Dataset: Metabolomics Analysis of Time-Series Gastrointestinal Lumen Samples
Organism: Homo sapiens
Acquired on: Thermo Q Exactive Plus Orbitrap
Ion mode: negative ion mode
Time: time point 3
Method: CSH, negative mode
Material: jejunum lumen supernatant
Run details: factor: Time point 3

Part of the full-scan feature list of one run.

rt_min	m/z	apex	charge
0.98	633.2666	2.1e5	-
0.98	202.9858	1.5e5	-
0.98	649.2606	9.4e4	-
0.99	648.2648	9.4e4	-
0.99	249.1848	9.9e4	-
1.00	262.0198	1.7e5	-
1.01	142.9771	5.3e5	-
1.01	215.0030	2.0e5	-
1.01	123.9702	8.9e4	-
1.01	145.0488	8.4e4	-
1.01	368.2452	2.1e5	-
1.01	204.9400	1.3e5	-
1.01	203.9440	1.1e5	-
1.02	202.9441	6.7e5	-
1.02	538.3125	6.2e5	1
1.02	139.0052	3.6e5	-
1.02	456.3340	3.0e5	-
1.02	478.2918	1.6e5	-
1.02	483.2708	1.2e5	-
1.02	236.9700	9.8e4	-
1.02	234.8706	9.7e4	-
1.02	157.0852	8.9e4	-
1.03	135.0341	2.5e5	-
1.03	307.1933	1.9e5	-
1.03	214.0643	1.6e5	-
1.03	528.2840	1.3e5	-
1.03	298.1286	8.8e4	-
1.04	634.3314	1.3e5	-
1.05	137.0257	3.3e5	-
1.05	233.1535	1.8e5	-
1.05	480.2708	1.4e5	-
1.05	458.3311	1.0e5	-
1.05	227.2003	9.0e4	-
1.05	297.2420	4.6e5	1
1.05	337.2038	3.2e5	-
1.05	283.2627	1.0e5	-
1.06	480.3782	2.0e5	1
1.06	133.0125	1.5e5	-
1.07	299.2576	2.0e5	-
1.07	141.9808	1.9e5	-
1.08	331.2658	6.7e5	-
1.08	524.2760	2.7e5	-
1.08	438.2607	1.2e5	-
1.08	393.2829	1.0e5	-
1.08	144.5892	9.1e4	-
1.09	612.3279	3.4e5	1
1.09	411.3321	9.6e4	-
1.10	143.9766	1.3e5	-
1.11	474.2994	1.0e5	-
1.11	590.3345	1.2e5	-
1.11	299.2002	1.0e5	-
1.11	227.1273	9.8e4	-
1.12	541.3316	4.1e5	-
1.12	139.0053	3.8e5	-
1.12	221.1532	2.5e5	-
1.12	156.9957	1.7e5	-
1.13	684.3463	2.1e5	1
1.13	509.2862	1.4e5	-
1.13	526.3126	1.4e5	-
1.14	578.3014	4.0e5	-
1.14	135.0342	2.2e5	-
1.14	187.0958	1.0e5	-
1.14	212.0548	4.8e5	-
1.14	528.3072	4.4e5	1
1.14	150.5858	2.1e5	-
1.14	585.3287	1.9e5	-
1.14	276.2035	1.0e5	-
1.15	660.3467	5.9e5	-
1.15	293.1743	4.9e5	1
1.15	1121.6739	3.2e5	1
1.15	580.3232	3.1e5	-
1.15	250.1436	3.0e5	-
1.15	211.1324	2.9e5	-
1.15	144.5894	2.8e5	-
1.15	332.2688	1.6e5	-
1.15	555.3027	1.5e5	-
1.15	506.2864	1.3e5	-
1.15	556.2963	1.2e5	-
1.15	150.5895	1.1e5	-
1.15	617.4033	1.1e5	-
1.16	141.0180	8.8e4	-
1.16	197.0470	8.6e4	-
1.16	463.3259	7.1e4	-
1.17	333.2267	2.1e5	-
1.17	578.0850	2.1e5	-
1.17	426.2994	7.0e5	1
1.17	275.2004	5.7e5	-
1.17	1097.6742	5.5e5	1
1.17	144.5858	5.3e5	-
1.17	561.3283	5.1e5	1
1.17	213.1845	5.0e5	-
1.17	476.2759	4.2e5	-
1.17	450.2994	1.7e5	-
1.17	144.8367	1.6e5	-
1.17	581.3260	1.3e5	-
1.17	416.3153	1.3e5	-
1.17	297.1846	1.1e5	-
1.18	646.3311	2.7e5	1
1.18	392.3147	2.5e5	1
1.18	171.1010	2.3e5	-
1.18	661.3502	2.2e5	-
1.19	212.0923	4.1e5	-
1.19	554.2993	3.6e5	-
1.20	140.9997	7.2e5	1
1.20	137.0258	4.0e5	-
1.20	381.2300	2.0e5	-
1.20	226.0893	1.1e5	-
1.21	124.9665	3.0e5	-
1.21	244.0632	3.0e5	-
1.21	415.2236	1.6e5	-
1.21	116.0237	1.3e5	-
1.21	202.9441	5.5e5	-
1.21	139.0053	4.7e5	-
1.21	176.9476	4.3e5	-
1.21	232.9779	3.8e5	-
1.21	611.2847	3.4e5	1
1.21	201.9479	1.8e5	-
1.21	311.1672	1.7e5	-
1.21	469.2637	1.7e5	-
1.21	200.9484	1.7e5	-
1.21	178.9435	1.5e5	-
1.21	159.9739	1.3e5	-
1.21	203.9440	9.8e4	-
1.21	409.2423	8.4e4	-
1.22	286.9104	4.3e5	-
1.22	236.9149	2.1e5	-
1.22	310.9008	1.8e5	-
1.22	285.1849	1.8e5	-
1.22	292.9445	1.8e5	-
1.22	194.9046	1.6e5	-
1.22	391.2237	1.4e5	-
1.22	238.9103	1.3e5	-
1.22	445.2195	1.2e5	-
1.22	297.9964	9.7e4	-
1.23	116.9268	2.0e5	-
1.23	262.0198	1.6e5	-
1.23	156.9957	1.5e5	-
1.23	374.8930	1.2e5	-
1.23	214.0642	1.2e5	-
1.23	238.8690	1.1e5	-
1.23	237.8699	1.0e5	-
1.23	164.0450	8.6e4	-
1.24	628.3596	3.2e5	-
1.24	292.8900	2.0e5	-
1.24	437.3479	1.5e5	-
1.24	209.9330	1.3e5	-
1.24	174.9604	9.0e4	-
1.24	210.9302	5.2e5	-
1.24	234.9194	3.0e5	-
1.24	288.9074	2.0e5	-
1.24	233.9228	1.6e5	-
1.24	546.2791	1.2e5	-
1.24	299.0048	8.3e4	-
1.25	212.9262	2.6e5	-
1.25	156.9418	2.5e5	-
1.25	211.2255	2.5e5	-
1.25	214.0644	1.3e5	-
1.26	473.2805	5.4e5	1
1.26	212.0548	3.9e5	-
1.26	155.9452	2.9e5	-
1.26	314.9263	2.0e5	-
1.26	590.3447	1.5e5	-
1.26	234.8705	9.7e4	-
1.26	299.2003	9.0e4	-
1.26	220.9551	8.0e4	-
1.26	212.0581	6.8e5	-
1.26	566.3439	4.8e5	1
1.26	551.2898	2.6e5	-
1.26	491.2373	1.3e5	-
1.26	351.2195	1.2e5	-
1.26	215.0808	1.2e5	-
1.27	212.1263	7.0e5	1
1.27	497.2865	2.5e5	-
1.27	213.0191	1.6e5	-
1.27	175.9515	1.1e5	-
1.28	325.2158	7.1e5	1
1.28	636.3467	4.6e5	1
1.28	184.0418	4.0e5	-
1.28	530.2994	3.3e5	1
1.28	135.0342	2.6e5	-
1.28	363.2194	2.1e5	-
1.28	358.1497	1.9e5	-
1.28	283.2628	1.2e5	-
1.28	138.5892	1.1e5	-
1.29	480.3071	5.4e5	1
1.29	622.3316	3.1e5	1
1.29	138.5858	2.3e5	-
1.29	556.3238	2.2e5	-
1.29	609.2700	1.6e5	-
1.29	165.0392	1.5e5	-
1.29	332.2692	1.3e5	-
1.29	141.9808	1.3e5	-
1.29	242.9842	8.4e4	-
1.30	537.3288	1.7e5	-
1.30	425.2561	1.7e5	-
1.30	1049.6743	1.6e5	-
1.30	638.3260	1.1e5	-
1.30	514.2912	1.5e5	-
1.30	142.0393	1.1e5	-
1.31	220.0187	1.7e5	-
1.31	204.9400	1.1e5	-
1.32	325.1827	1.6e5	-
1.32	240.8693	1.5e5	-
1.32	256.2348	9.4e4	-
1.32	396.9286	8.9e4	-
1.32	202.9858	1.6e5	-
1.32	445.2194	1.1e5	-
1.33	212.0514	2.5e5	-
1.33	215.0031	2.5e5	-
1.33	200.9482	2.0e5	-
1.33	292.9443	1.4e5	-
1.33	212.1037	1.2e5	-
1.33	374.8928	1.0e5	-
1.33	212.0442	1.0e5	-
1.33	414.8855	9.9e4	-
1.34	286.9105	3.5e5	-
1.34	209.9329	1.1e5	-
1.34	194.9046	7.9e4	-
1.35	137.0258	3.3e5	-
1.35	292.8900	1.9e5	-
1.35	310.9007	1.9e5	-
1.35	288.9075	1.9e5	-
1.35	580.3151	1.5e5	-
1.35	236.9149	1.5e5	-
1.36	590.3440	6.2e5	1
1.36	212.0924	3.7e5	-
1.36	599.3182	3.3e5	-
1.36	254.9596	1.9e5	-
1.36	686.3625	1.5e5	-
1.36	469.2817	1.2e5	-
1.36	530.3223	1.2e5	-
1.36	490.2787	3.5e5	-
1.36	359.1740	2.0e5	-
1.36	381.2030	1.8e5	-
1.37	337.1924	5.0e5	-
1.37	445.2016	4.1e5	-
1.37	401.1942	4.0e5	-
1.38	395.1875	6.6e5	-
1.38	603.4399	4.1e5	-
1.38	486.2659	3.5e5	-
1.38	313.2161	1.2e5	-
1.39	633.4892	3.8e5	1
1.39	369.2027	3.4e5	-
1.39	372.2738	9.9e4	-
1.39	367.2241	9.4e4	-
1.39	205.1581	5.5e5	-
1.39	796.5469	5.1e5	1
1.39	530.2995	4.0e5	-
1.39	257.2261	3.7e5	-
1.40	239.2000	4.5e5	-
1.40	502.2924	8.9e4	-
1.41	554.0924	4.4e5	-
1.41	212.0956	2.8e5	-
1.41	304.2091	2.5e5	-
1.41	554.5827	7.7e5	1
1.41	1545.0024	3.4e5	1
1.41	524.2974	1.4e5	-
1.41	531.3030	9.8e4	-
1.41	116.6316	7.6e4	-
1.41	141.0119	7.6e4	-
1.41	142.0393	7.5e4	-
1.42	138.5892	8.8e5	-
1.42	138.8366	5.0e5	-
1.42	554.1169	4.5e5	-
1.42	1035.6585	3.9e5	1
1.42	556.3242	3.9e5	-
1.42	1075.6886	3.6e5	-
1.42	171.1010	3.5e5	-
1.42	138.8400	2.6e5	-
1.42	256.2350	2.2e5	-
1.42	139.0875	7.4e4	-
1.43	636.3470	7.1e5	1
1.43	212.0547	3.4e5	-
1.43	135.0821	1.9e5	-
1.43	463.3263	9.2e4	-
1.43	145.0902	7.6e4	-
1.44	187.0959	5.6e5	-
1.45	506.3229	2.1e5	-
1.45	213.1352	1.5e5	-
1.45	478.2917	3.8e5	-
1.45	622.3315	3.0e5	-
1.45	133.0125	1.6e5	-
1.46	289.2159	1.9e5	-
1.46	332.2691	1.5e5	-
1.46	116.0237	7.1e4	-
1.47	184.0419	3.7e5	-
1.47	239.2001	3.2e5	-
1.47	211.2257	2.8e5	-
1.47	198.0578	2.1e5	-
1.47	277.1297	2.0e5	-
1.47	199.1327	1.2e5	-
1.48	262.0200	1.3e5	-
1.48	121.0277	9.5e4	-
1.48	232.9781	3.4e5	-
1.48	215.0031	2.5e5	-
1.48	124.9666	2.1e5	-
1.48	292.8901	1.7e5	-
1.48	220.0187	1.4e5	-
1.48	202.9857	1.1e5	-
1.48	116.9327	1.1e5	-
1.48	197.0471	9.1e4	-
1.49	288.9076	2.1e5	-
1.49	116.9268	1.5e5	-
1.49	233.9226	1.4e5	-
1.49	141.9808	1.3e5	-
1.49	201.9479	1.2e5	-
1.49	292.9445	1.1e5	-
1.50	142.9772	4.0e5	-
1.50	155.9452	2.8e5	-
1.50	212.9262	2.6e5	-
1.50	234.9194	2.5e5	-
1.50	345.2030	1.8e5	-
1.50	178.9434	1.6e5	-
1.51	174.9522	6.9e5	-
1.51	323.1879	4.4e5	-
1.51	286.9104	4.3e5	-
1.51	173.9559	3.6e5	-
1.51	604.3599	3.5e5	-
1.51	377.1948	2.7e5	-
1.51	135.0340	2.3e5	-
1.51	314.9263	2.2e5	-
1.51	335.1747	1.9e5	-
1.51	295.1879	1.9e5	-
1.51	240.8691	1.6e5	-
1.51	236.9149	1.5e5	-
1.51	310.9009	1.4e5	-
1.51	309.2032	7.4e5	1
1.51	176.9477	5.2e5	-
1.51	451.1805	4.8e5	1
1.51	210.9303	4.4e5	-
1.51	325.1835	4.4e5	1
1.51	202.9442	4.0e5	-
1.51	568.3586	2.3e5	-
1.51	281.2473	1.9e5	-
1.51	311.1673	1.8e5	-
1.51	237.8699	7.4e4	-
1.52	607.3831	3.1e5	1
1.52	156.9417	3.1e5	-
1.52	609.4893	1.9e5	-
1.52	421.2018	1.8e5	-
1.52	462.2659	1.7e5	-
1.52	254.9598	1.5e5	-
1.52	393.2824	1.1e5	-
1.53	137.0258	4.5e5	-
1.53	187.0959	1.6e5	-
1.53	186.1123	7.6e4	-
1.54	331.2658	6.9e5	1
1.54	166.0312	2.9e5	-
1.54	582.3394	1.7e5	-
1.54	517.2523	1.5e5	-
1.54	200.9483	1.3e5	-
1.54	218.0051	1.2e5	-
1.54	417.2396	7.4e4	-
1.54	171.1374	1.7e5	-
1.55	409.2032	5.3e5	1
1.55	157.0853	2.4e5	-
1.55	212.0990	1.4e5	-
1.56	662.3623	5.9e5	1
1.56	556.3150	3.0e5	1
1.56	428.3150	2.1e5	-
1.56	511.3021	1.4e5	-
1.56	199.1690	1.3e5	-
1.56	242.9840	1.2e5	-
1.57	506.3229	8.8e5	-
1.57	265.2160	5.2e5	-
1.57	145.0897	3.8e5	-
1.57	1101.7060	3.6e5	1
1.57	563.3440	3.2e5	1
1.57	648.3468	2.9e5	-
1.57	143.1060	1.9e5	-
1.57	145.0933	1.8e5	-
1.57	580.1044	1.7e5	-
1.57	304.2064	1.7e5	-
1.57	145.3409	9.9e4	-
1.57	145.3438	7.2e4	-
1.57	148.1115	1.8e5	-
1.58	848.5777	7.6e5	1
1.58	512.2813	7.1e5	1
1.58	508.3021	2.3e5	-
1.59	141.0183	7.6e4	-
1.59	393.2400	3.6e5	-
1.59	471.2173	3.6e5	-
1.59	328.3394	2.7e5	-
1.59	212.0514	2.3e5	-
1.59	606.3751	2.3e5	-
1.59	191.1789	1.1e5	-
1.59	215.0808	7.9e4	-
1.60	139.0053	3.8e5	-
1.60	349.2129	1.2e5	-
1.60	463.3257	1.1e5	-
1.61	385.1900	4.0e5	-
1.61	485.2201	8.9e4	-
1.62	411.2135	2.8e5	-
1.62	304.2126	2.5e5	-
1.62	538.3483	8.2e4	-
1.63	377.2710	4.4e5	-
1.63	491.2371	1.9e5	-
1.63	455.2804	1.5e5	-
1.63	212.0994	2.1e5	-
1.64	212.0922	4.1e5	-
